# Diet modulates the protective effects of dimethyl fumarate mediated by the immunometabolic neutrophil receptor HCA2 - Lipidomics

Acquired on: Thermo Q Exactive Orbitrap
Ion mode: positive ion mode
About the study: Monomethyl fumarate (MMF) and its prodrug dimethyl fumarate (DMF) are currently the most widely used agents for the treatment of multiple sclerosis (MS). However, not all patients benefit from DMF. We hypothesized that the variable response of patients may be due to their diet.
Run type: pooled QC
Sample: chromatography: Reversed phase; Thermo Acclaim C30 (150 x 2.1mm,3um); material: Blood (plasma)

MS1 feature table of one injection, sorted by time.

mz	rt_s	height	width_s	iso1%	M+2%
835.6026	978	1.6e5	14	-	-
878.6975	981	2.8e6	18	56	14
656.6391	981	1.7e6	11	42	-
698.6013	981	1.4e6	13	45	-
697.6061	981	1.4e6	13	-	-
827.6991	981	1.3e6	16	-	-
776.6508	981	1.1e6	20	63	22
661.5942	981	1.1e6	13	40	-
933.4860	981	7.4e5	13	54	-
605.5470	981	6.8e5	11	43	-
719.4941	981	6.5e5	13	-	-
656.5072	981	6.4e5	8	-	-
640.5845	981	4.5e5	11	-	-
1368.0679	981	4.5e5	8	100	-
670.5927	981	4.3e5	8	-	-
661.4608	981	4.2e5	10	-	-
712.6435	981	4.1e5	10	-	-
1001.4713	981	4.0e5	13	-	-
661.6111	981	3.9e5	11	-	-
855.4699	981	2.9e5	13	-	-
721.4939	981	2.5e5	8	-	-
661.4443	981	2.4e5	13	-	-
1069.4607	981	2.3e5	11	-	-
811.5266	981	2.2e5	11	-	-
1323.9816	981	2.0e5	15	92	-
607.3891	981	1.7e5	14	-	-
467.4081	982	8.9e6	8	31	7
411.3454	982	3.0e6	8	28	-
1242.0784	982	5.2e5	15	74	-
786.6343	982	4.0e5	12	-	-
879.5143	982	2.3e5	10	-	-
912.7641	982	2.1e5	16	-	-
877.7249	982	2.0e5	15	-	-
998.7570	982	1.9e5	18	-	-
685.5489	982	1.9e5	19	-	-
808.6198	985	1.0e6	11	49	-
1216.0637	985	8.6e5	12	90	33
603.5311	985	4.4e5	13	52	-
1220.0359	985	3.8e5	7	-	-
830.6015	985	3.7e5	10	-	-
900.6792	985	2.5e5	20	65	-
654.6379	985	2.0e5	9	-	-
1326.1001	987	2.4e6	11	108	51
577.5162	987	7.7e5	16	34	-
576.5348	987	6.7e5	11	42	-
465.3935	987	6.1e5	15	42	-
982.2758	987	5.2e5	10	-	-
981.2780	987	5.0e5	10	-	-
980.2778	987	4.9e5	11	-	-
913.6892	987	2.8e5	12	81	-
974.7502	987	2.0e5	7	-	-
802.6661	988	4.0e6	22	52	15
493.4244	988	4.5e5	12	36	-
687.5530	990	7.3e6	17	44	11
648.6294	990	6.2e6	8	46	10
682.5975	990	5.7e6	15	45	-
1309.1597	990	5.0e6	9	88	41
612.6077	990	1.3e6	8	44	11
1318.2334	990	1.1e6	8	102	46
841.7173	990	9.4e5	18	53	18
836.6517	990	5.3e5	10	-	-
686.5843	990	4.9e5	10	46	-
824.6470	990	4.7e5	29	53	-
1022.7578	990	4.0e5	8	58	-
707.6776	990	2.9e5	7	33	-
760.6214	991	1.9e6	12	52	13
1335.1755	991	1.2e6	8	92	46
495.4408	991	1.1e6	10	36	-
856.6762	991	7.8e5	21	59	18
703.5273	991	7.1e5	14	51	14
619.6024	991	6.0e5	12	45	-
782.6041	991	5.6e5	10	45	-
804.5857	991	4.4e5	12	46	-
383.3151	991	2.3e5	9	-	-
872.5732	991	1.9e5	10	44	-
1353.1221	991	1.8e5	12	45	-
863.7013	991	1.8e5	16	48	-
738.5995	991	1.7e5	9	-	-
940.5622	991	1.6e5	10	48	70
727.5666	994	8.7e5	9	61	16
521.4567	994	8.4e5	10	39	7
810.6816	994	2.8e5	10	56	-
749.5484	995	2.2e6	9	53	15
744.5929	995	9.6e5	13	53	-
803.7009	995	5.6e5	13	57	-
765.5218	995	1.8e5	7	47	-
1352.1185	997	2.1e5	16	-	-
713.5690	999	7.2e6	13	49	13
708.6137	999	5.3e6	13	47	12
852.6837	999	3.0e6	20	51	-
676.6214	999	1.8e6	13	45	11
654.6398	999	1.7e6	13	46	-
519.4407	999	9.9e5	13	33	-
729.5436	999	7.3e5	13	51	-
491.4094	999	5.6e5	13	30	-
1283.1414	999	2.8e5	13	-	-
784.6206	999	2.7e5	15	-	-
1000.7695	999	2.6e5	16	67	-
636.6286	999	2.6e5	13	-	-
644.5949	1002	9.1e6	11	46	10
604.6023	1002	4.5e6	11	47	11
622.6130	1002	2.2e6	11	43	11
854.6974	1002	1.4e6	21	45	-
810.6383	1002	9.9e5	13	62	-
870.6939	1002	9.8e5	16	51	18
937.7453	1002	6.6e5	18	59	-
586.5915	1002	5.2e5	11	41	-
874.6661	1002	5.2e5	18	52	-
911.7291	1002	4.5e5	20	45	-
832.6189	1002	2.9e5	13	-	-
660.5686	1002	2.4e5	11	-	-
772.6582	1002	1.7e5	34	-	-
905.6692	1005	9.1e6	14	56	15
917.7201	1005	4.6e6	17	59	-
973.6567	1005	2.9e6	16	60	20
877.7268	1005	2.0e6	17	55	19
1041.6443	1005	1.9e6	16	65	22
1109.6319	1005	1.5e6	16	53	16
912.7671	1005	1.3e6	17	53	-
1652.3736	1005	1.2e6	9	118	58
818.6633	1005	1.1e6	16	46	-
1460.2905	1005	9.7e5	7	-	-
895.6398	1005	9.6e5	14	55	44
1177.6196	1005	8.6e5	16	48	22
922.6588	1005	8.0e5	14	56	-
1245.5292	1005	7.2e5	7	27	-
853.6533	1005	6.7e5	9	46	19
919.6865	1005	6.6e5	14	35	-
1123.6494	1005	5.9e5	16	52	-
838.1829	1005	5.8e5	9	-	-
987.6739	1005	5.5e5	16	54	-
1024.7719	1005	5.5e5	16	75	31
963.6276	1005	5.3e5	16	59	39
1630.3901	1005	5.0e5	7	98	-
1246.0320	1005	4.8e5	7	-	-
1031.6140	1005	4.6e5	16	58	40
1732.4089	1005	4.6e5	9	120	75
778.6065	1005	4.4e5	12	62	-
954.7866	1005	3.7e5	19	54	-
1099.6036	1005	3.5e5	17	72	49
1191.6365	1005	3.2e5	17	81	-
1167.5900	1005	2.9e5	19	64	-
934.6977	1005	2.9e5	19	-	-
1279.5230	1005	2.8e5	9	142	-
1314.0168	1005	2.7e5	7	-	-
1381.5029	1005	2.4e5	7	-	-
840.6434	1005	2.3e5	12	33	-
1245.0252	1005	2.2e5	9	-	-
940.1651	1005	2.1e5	9	80	-
974.1574	1005	2.1e5	11	-	-
874.7493	1005	1.9e5	11	-	-
1008.1529	1005	1.9e5	9	-	-
1113.6133	1005	1.8e5	11	-	-
798.6929	1005	1.7e5	11	-	-
597.4876	1005	1.7e5	16	-	-
1327.6114	1005	1.7e5	12	-	-
1194.6081	1005	1.7e5	17	87	-
844.6782	1008	1.5e6	25	54	15
629.5476	1008	8.4e5	11	49	-
1055.6607	1008	5.2e5	16	69	-
866.6597	1008	3.4e5	17	57	-
990.6474	1008	3.0e5	17	66	-
1058.6316	1008	2.7e5	16	85	-
1126.6213	1008	2.5e5	16	46	-
1259.6229	1008	2.2e5	19	68	-
872.1770	1008	2.2e5	11	-	-
1245.6066	1010	3.9e5	19	52	-
828.6835	1011	1.9e6	23	60	17
998.7564	1011	5.1e5	9	65	-
933.6944	1011	3.6e5	19	-	-
1313.5952	1011	2.1e5	23	78	-
812.6990	1013	5.9e6	10	49	14
1649.3734	1013	7.0e5	6	101	56
794.6877	1015	7.1e6	10	52	15
632.6343	1015	3.2e6	10	47	12
902.6659	1015	5.8e5	10	50	16
786.6382	1015	5.0e5	10	69	-
614.6236	1015	4.7e5	10	44	-
1646.3697	1015	3.3e5	7	121	80
1038.6425	1015	2.7e5	10	69	-
1106.6292	1015	1.6e5	10	59	-
891.7060	1016	6.2e5	31	58	-
865.6892	1016	3.6e5	16	60	-
920.3126	1018	5.1e6	10	91	83
670.6125	1018	1.2e6	10	45	-
630.6193	1018	6.0e5	10	51	-
648.6302	1018	2.8e5	9	53	-
950.7593	1018	1.6e5	10	49	-
672.6277	1020	1.8e6	10	51	12
675.5545	1020	1.4e6	10	43	12
650.6455	1020	1.3e6	10	46	12
739.5860	1020	9.9e5	14	50	13
916.6754	1020	2.3e5	14	52	-
894.6958	1022	2.3e6	16	57	22
734.6308	1022	6.9e5	14	50	14
765.6024	1024	8.6e5	10	52	20
760.6470	1024	6.8e5	10	50	16
1000.7764	1024	6.7e5	10	66	22
789.6015	1025	2.3e6	10	55	15
784.6473	1025	1.8e6	10	53	-
805.5778	1025	3.2e5	9	-	-
701.5722	1025	2.2e5	12	42	-
646.6129	1029	1.8e6	10	46	9
624.6308	1029	1.1e6	10	48	10
1054.3012	1029	3.8e5	8	90	92
606.6202	1029	3.0e5	10	42	-
886.7525	1029	1.7e5	25	-	-
684.6290	1030	4.3e5	10	51	11
644.6364	1030	1.8e5	10	42	-
812.6564	1030	1.6e5	11	54	-
769.6126	1036	1.5e6	11	52	16
915.7078	1036	1.5e6	13	58	-
747.6309	1036	1.4e6	9	52	14
910.7526	1036	8.0e5	11	65	-
785.5885	1036	3.7e5	11	-	-
477.3374	1036	2.9e5	8	38	-
485.4000	1036	2.4e5	9	39	-
761.6282	1036	1.8e5	10	54	-
819.7249	1036	1.6e5	14	22	-
870.6969	1037	2.9e6	16	55	18
976.7761	1037	2.4e5	9	70	-
733.6135	1037	2.2e5	18	-	-
650.6462	1038	4.3e5	11	43	17
892.6775	1038	2.9e5	16	59	-
836.6959	1038	1.8e5	7	-	-
986.7589	1038	1.8e5	13	78	-
690.6384	1040	3.5e6	9	47	11
668.6563	1040	2.8e6	9	49	11
658.6120	1041	9.7e6	10	45	10
618.6193	1041	4.1e6	10	45	10
636.6301	1041	2.0e6	10	45	11
600.6087	1041	4.4e5	8	44	-
1294.2348	1041	4.4e5	8	88	42
674.5856	1041	2.6e5	8	45	-
1326.2620	1041	2.6e5	8	98	43
765.6007	1048	2.8e6	8	52	14
917.7192	1048	1.1e6	20	-	-
781.5769	1048	3.4e5	6	-	-
760.6443	1049	2.0e6	13	59	-
791.6154	1049	2.7e5	8	-	-
919.6871	1049	2.1e5	23	45	-
851.6984	1051	7.1e5	15	50	-
848.6938	1051	6.9e5	10	62	-
512.9175	1051	1.8e5	41	-	-
829.7149	1052	4.6e6	17	46	14
808.6987	1052	3.6e5	11	-	-
1176.8528	1052	3.0e5	14	-	-
912.7636	1055	1.1e6	18	53	-
467.3727	1055	9.4e5	8	-	-
825.5407	1055	8.2e5	12	-	-
826.5446	1055	7.1e5	12	-	-
774.5426	1055	7.0e5	12	48	-
886.7465	1055	6.8e5	12	55	-
698.6255	1055	5.9e5	12	-	-
858.6926	1055	4.6e5	11	62	-
1314.1345	1055	4.5e5	8	117	-
1432.1726	1055	4.4e5	7	129	-
907.5440	1055	4.2e5	10	-	-
647.5573	1055	4.1e5	14	-	-
1097.4905	1055	4.0e5	12	-	-
741.6783	1055	3.7e5	12	-	-
1043.5198	1055	3.3e5	15	-	-
755.6503	1055	2.8e5	9	-	-
897.7132	1055	2.8e5	14	-	-
1372.1184	1056	4.7e6	12	86	52
757.5537	1056	4.0e6	12	55	-
879.7414	1056	3.7e6	12	70	20
919.7330	1056	3.7e6	15	55	-
893.7182	1056	2.8e6	15	62	-
853.7264	1056	2.7e6	12	69	16
914.7772	1056	2.3e6	12	57	-
725.6380	1056	1.6e6	12	-	-
726.6330	1056	1.6e6	12	59	-
888.7623	1056	1.4e6	12	81	-
961.5180	1056	1.2e6	12	56	-
634.6469	1056	1.2e6	10	49	-
893.5273	1056	1.0e6	12	54	-
1357.3201	1056	9.8e5	8	-	-
747.5234	1056	9.2e5	12	54	39
1424.1310	1056	8.7e5	8	91	-
988.7689	1056	6.9e5	12	-	-
962.7541	1056	6.9e5	10	55	-
339.0318	1056	5.9e5	8	-	-
984.7356	1056	4.4e5	12	-	-
339.2826	1056	4.4e5	8	-	-
740.6736	1056	4.1e5	12	-	-
282.2777	1056	4.0e5	10	-	-
690.5203	1056	4.0e5	12	-	-
597.4871	1056	4.0e5	12	-	-
664.4562	1056	3.9e5	17	-	-
1019.4783	1056	3.9e5	12	-	-
883.4992	1056	3.9e5	14	-	-
599.5019	1056	3.8e5	12	-	-
975.5333	1056	3.5e5	12	-	-
951.4866	1056	3.4e5	14	-	-
603.5331	1056	2.9e5	15	-	-
771.5678	1056	2.9e5	12	-	-
627.5323	1056	2.9e5	14	-	-
1352.0204	1056	2.7e5	12	-	-
1010.7505	1056	2.6e5	12	-	-
865.6855	1056	2.3e5	24	-	-
978.5088	1056	2.3e5	8	-	-
1377.2057	1059	3.8e6	8	97	50
995.3294	1059	3.1e6	10	83	53
994.3278	1059	2.7e6	10	-	-
684.6747	1059	1.6e6	14	-	-
1298.1414	1059	8.0e5	17	66	36
856.7129	1059	8.0e5	22	63	-
1399.1381	1059	7.9e5	8	56	-
1029.5026	1059	6.6e5	12	45	-
789.6199	1059	3.1e5	38	-	-
444.9290	1059	2.8e5	77	-	-
762.5943	1059	2.3e5	14	-	-
1177.8595	1059	2.3e5	17	-	-
770.8499	1059	2.3e5	15	-	-
607.3901	1059	2.2e5	14	-	-
827.7147	1059	1.9e5	20	-	-
910.5184	1059	1.7e5	15	-	-
813.6198	1059	1.6e5	15	-	-
521.4551	1060	7.8e6	8	38	-
411.3456	1060	2.9e6	10	34	-
731.5562	1060	2.8e6	10	47	-
783.5708	1060	8.4e5	15	-	-
906.7159	1060	6.7e5	15	60	-
465.3928	1060	6.3e5	11	-	-
788.6517	1060	4.6e5	15	-	-
904.7146	1060	2.4e5	14	-	-
628.3726	1063	1.3e6	9	43	-
1339.2045	1063	8.5e5	8	80	-
1272.1244	1063	6.2e5	17	100	-
965.8058	1063	2.6e5	22	-	-
1327.2070	1065	4.0e5	5	97	-
812.6756	1065	3.6e5	8	-	-
960.7841	1065	3.1e5	6	-	-
609.6368	1065	3.0e5	6	-	-
630.6150	1065	2.2e5	8	-	-
912.6743	1065	1.9e5	6	-	-
1408.1783	1066	3.6e6	12	92	54
660.6255	1066	1.5e6	8	38	8
638.6437	1066	1.4e6	8	46	15
605.5472	1066	1.2e6	10	39	10
631.5626	1066	6.9e5	14	39	-
549.4870	1066	6.3e5	8	40	-
1130.3142	1066	6.0e5	8	47	42
1128.3147	1066	5.1e5	8	95	-
620.6333	1066	2.8e5	8	-	-
565.5537	1066	2.3e5	8	43	-
698.6420	1066	1.8e5	6	-	-
1434.1949	1068	1.5e6	8	90	46
1324.1582	1068	4.6e5	8	76	31
1380.2407	1068	2.9e5	8	-	-
1013.5504	1068	1.7e5	9	-	-
757.5737	1069	3.5e6	10	58	23
1460.2111	1069	2.9e6	7	103	46
523.4721	1069	7.1e5	10	40	-
778.6653	1069	4.7e5	10	65	-
809.5867	1069	4.5e5	10	-	-
777.6714	1069	3.9e5	7	-	-
764.6748	1069	3.1e5	9	58	-
719.6184	1069	2.1e5	11	65	-
945.5630	1069	2.1e5	7	-	-
791.6152	1071	1.1e6	11	50	-
786.6594	1071	1.0e6	11	61	-
547.4716	1071	5.6e5	12	38	-
491.4093	1071	3.3e5	9	-	-
804.6831	1071	2.7e5	24	51	25
832.7056	1071	2.2e5	29	-	-
1340.2105	1075	4.9e5	9	44	-
683.5945	1075	3.5e5	10	-	-
682.6701	1075	2.5e5	9	54	-
704.6524	1075	2.2e5	14	60	-
964.7390	1075	1.9e5	12	85	-
852.6807	1075	1.8e5	22	-	-
884.7103	1075	1.7e5	17	84	-
650.6445	1077	7.3e6	10	47	11
1391.2382	1077	2.0e6	9	97	45
614.6233	1077	1.5e6	10	48	11
830.6975	1077	1.3e6	24	55	-
1365.2233	1077	3.4e5	7	92	41
740.6135	1077	2.9e5	10	-	-
602.6230	1077	2.3e5	10	35	-
1322.2643	1078	2.4e6	8	97	43
880.7151	1078	7.3e5	17	57	40
688.6000	1078	6.0e5	10	45	13
735.5687	1078	3.4e5	21	-	-
1417.2528	1078	3.1e5	8	108	48
709.6935	1078	2.5e5	7	33	-
969.6949	1078	2.0e5	14	75	-
944.5774	1078	1.9e5	8	41	-
1019.7090	1078	1.8e5	8	73	-
1014.7502	1078	1.7e5	8	82	-
762.6609	1080	2.1e6	15	52	-
767.6162	1080	2.1e6	28	56	14
921.7517	1080	1.3e6	17	61	23
601.5191	1080	3.3e5	14	46	-
575.5034	1080	3.2e5	12	43	-
917.7950	1080	3.2e5	15	-	-
958.7502	1080	1.9e5	12	67	-
895.7362	1081	1.6e6	36	59	-
1443.2698	1081	3.1e5	8	94	57
